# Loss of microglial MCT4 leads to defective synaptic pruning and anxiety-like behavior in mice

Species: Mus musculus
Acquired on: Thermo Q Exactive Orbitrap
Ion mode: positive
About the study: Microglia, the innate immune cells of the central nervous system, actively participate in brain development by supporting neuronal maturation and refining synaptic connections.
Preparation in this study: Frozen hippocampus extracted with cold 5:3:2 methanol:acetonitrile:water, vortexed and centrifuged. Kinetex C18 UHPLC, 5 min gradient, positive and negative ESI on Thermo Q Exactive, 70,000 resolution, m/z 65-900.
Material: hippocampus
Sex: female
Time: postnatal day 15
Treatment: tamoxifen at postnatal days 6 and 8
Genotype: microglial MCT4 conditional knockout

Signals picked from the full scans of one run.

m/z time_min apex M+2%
98.984 2.68 7.9e3 -
797.590 2.68 7.7e3 -
821.530 2.68 4.2e3 -
796.620 2.68 2.6e3 -
444.764 2.68 2.4e3 -
152.022 2.69 8.6e3 -
756.551 2.69 4.9e3 -
556.304 2.69 4.4e3 -
156.042 2.69 4.3e3 -
774.601 2.69 3.6e3 -
221.994 2.69 2.8e3 -
766.572 2.69 2.8e3 -
728.560 2.69 2.5e3 -
86.060 2.69 2.2e3 -
117.110 2.69 2.0e3 -
810.602 2.69 2.7e5 18
758.570 2.69 1.5e5 -
786.602 2.69 1.5e5 -
84.064 2.69 1.4e5 -
110.020 2.69 1.1e5 -
69.045 2.69 6.8e4 -
84.508 2.69 6.4e4 -
788.616 2.69 5.6e4 14
223.989 2.69 3.2e4 -
763.596 2.69 2.9e4 -
76.039 2.69 2.4e4 -
84.058 2.69 2.2e4 -
746.606 2.69 1.4e4 16
838.632 2.69 1.1e4 -
746.570 2.69 1.0e4 -
754.537 2.69 9.9e3 -
110.522 2.69 9.3e3 -
81.505 2.69 7.4e3 -
90.177 2.69 6.0e3 -
466.330 2.69 5.9e3 -
424.342 2.69 5.0e3 -
546.525 2.69 4.9e3 -
780.591 2.69 4.3e3 -
78.503 2.69 4.0e3 -
107.070 2.69 4.0e3 -
